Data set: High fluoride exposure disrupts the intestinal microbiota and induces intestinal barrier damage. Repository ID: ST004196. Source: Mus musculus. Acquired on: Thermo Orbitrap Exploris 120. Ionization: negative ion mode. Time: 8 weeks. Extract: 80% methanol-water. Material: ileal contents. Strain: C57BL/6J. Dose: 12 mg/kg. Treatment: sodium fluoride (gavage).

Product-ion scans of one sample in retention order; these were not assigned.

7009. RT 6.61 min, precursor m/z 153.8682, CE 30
77.975 1
153.868 100

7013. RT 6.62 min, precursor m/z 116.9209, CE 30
99.926 100

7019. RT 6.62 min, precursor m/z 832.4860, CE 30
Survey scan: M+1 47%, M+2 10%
116.928 100

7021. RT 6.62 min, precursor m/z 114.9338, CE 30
97.931 2
99.926 9
114.934 100

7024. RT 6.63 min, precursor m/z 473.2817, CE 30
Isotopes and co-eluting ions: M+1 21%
52.588 4
56.360 1
57.604 1
73.813 2
76.821 1
275.141 1
405.252 1
473.282 100

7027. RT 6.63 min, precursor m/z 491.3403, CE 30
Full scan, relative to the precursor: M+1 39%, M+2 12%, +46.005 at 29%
435.262 41
436.262 100

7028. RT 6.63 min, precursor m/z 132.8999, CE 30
100.933 24
115.920 100
132.900 27

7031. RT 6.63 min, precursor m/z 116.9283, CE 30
99.926 2
116.928 100

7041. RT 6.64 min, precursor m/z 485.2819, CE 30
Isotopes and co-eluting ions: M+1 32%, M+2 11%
53.918 1
53.921 4
100.933 7
116.928 6
485.281 100

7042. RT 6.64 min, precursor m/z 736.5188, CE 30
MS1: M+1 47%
100.933 1
116.928 1
277.215 1
279.233 1
736.517 100

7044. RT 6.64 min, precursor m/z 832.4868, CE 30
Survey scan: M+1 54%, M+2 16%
99.926 4
116.928 100
117.928 19

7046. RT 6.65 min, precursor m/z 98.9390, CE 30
97.931 1
98.939 100

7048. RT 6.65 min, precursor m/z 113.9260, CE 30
44.998 2
46.001 1
48.900 1
97.931 3
113.926 100

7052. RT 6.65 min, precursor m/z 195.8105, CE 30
128.010 11
160.842 91
195.811 100

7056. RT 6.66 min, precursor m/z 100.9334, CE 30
99.926 1
100.933 100

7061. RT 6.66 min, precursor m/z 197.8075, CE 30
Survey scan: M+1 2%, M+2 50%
160.842 25
162.839 64
197.807 100

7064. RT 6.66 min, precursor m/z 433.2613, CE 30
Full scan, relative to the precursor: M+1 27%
78.959 1
152.996 4
433.262 100

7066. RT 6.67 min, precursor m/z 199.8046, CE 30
99.926 5
162.839 45
164.836 41
199.805 100

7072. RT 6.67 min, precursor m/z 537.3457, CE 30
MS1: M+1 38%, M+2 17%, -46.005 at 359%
80.965 10
129.129 5
213.095 13
217.090 15
281.051 17
351.254 14
415.197 6
433.262 6
434.262 26
435.262 100

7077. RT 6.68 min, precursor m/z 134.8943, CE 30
117.918 1
134.894 100

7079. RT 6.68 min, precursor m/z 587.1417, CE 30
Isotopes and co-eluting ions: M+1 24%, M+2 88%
125.873 40
160.842 100

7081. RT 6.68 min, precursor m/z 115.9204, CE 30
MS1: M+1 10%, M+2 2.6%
99.926 3
115.920 100

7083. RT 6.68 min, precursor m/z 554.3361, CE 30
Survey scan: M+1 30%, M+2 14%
61.988 100
283.243 7
298.276 4
310.273 4
327.233 10

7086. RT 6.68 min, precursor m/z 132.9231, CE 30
100.933 23
115.920 100
132.923 42

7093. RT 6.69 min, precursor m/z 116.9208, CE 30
99.926 100

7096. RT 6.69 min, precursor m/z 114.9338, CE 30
71.014 1
97.931 1
99.926 12
114.934 100

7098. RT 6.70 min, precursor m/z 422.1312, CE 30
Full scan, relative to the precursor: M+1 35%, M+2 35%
103.912 8
118.900 100
119.908 5
386.155 9
422.132 11

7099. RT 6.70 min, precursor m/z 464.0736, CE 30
96.960 14
160.842 100
164.071 10
405.231 30
406.232 16
426.300 22
427.304 11
427.378 5
428.306 4
429.105 7
464.073 71

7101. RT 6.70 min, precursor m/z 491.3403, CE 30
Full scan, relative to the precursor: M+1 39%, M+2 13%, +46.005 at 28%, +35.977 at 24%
433.261 100

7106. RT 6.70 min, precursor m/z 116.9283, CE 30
99.926 2
116.928 100

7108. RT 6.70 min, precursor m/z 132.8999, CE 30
100.933 23
115.920 100
132.900 22

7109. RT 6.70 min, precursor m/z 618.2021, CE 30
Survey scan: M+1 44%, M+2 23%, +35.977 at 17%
75.009 1
80.965 1
102.056 1
113.025 1
143.865 1
350.234 3
351.239 3
352.238 1
359.299 1
365.257 1
367.358 1
574.454 1
618.202 100

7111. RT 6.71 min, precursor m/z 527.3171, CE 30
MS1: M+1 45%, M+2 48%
100.933 26
101.933 8
116.928 4
403.175 8
433.262 100
509.216 4
527.315 6

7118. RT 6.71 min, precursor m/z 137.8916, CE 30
80.018 1
93.034 1
137.891 100

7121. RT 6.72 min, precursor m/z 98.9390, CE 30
97.931 1
98.939 100

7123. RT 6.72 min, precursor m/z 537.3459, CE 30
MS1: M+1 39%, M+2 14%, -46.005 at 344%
80.965 9
100.934 5
116.928 7
213.095 14
217.090 11
281.052 14
351.253 20
415.198 5
433.262 5
434.264 24
435.262 100

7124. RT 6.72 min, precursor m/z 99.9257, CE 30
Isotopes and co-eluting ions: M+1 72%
83.931 2
99.926 100

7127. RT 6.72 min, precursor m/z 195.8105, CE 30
128.010 13
160.842 94
195.811 100

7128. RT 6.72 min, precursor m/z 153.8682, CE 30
52.989 1
153.868 100

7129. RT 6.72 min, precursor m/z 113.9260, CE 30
44.998 2
46.002 1
97.931 3
113.926 100
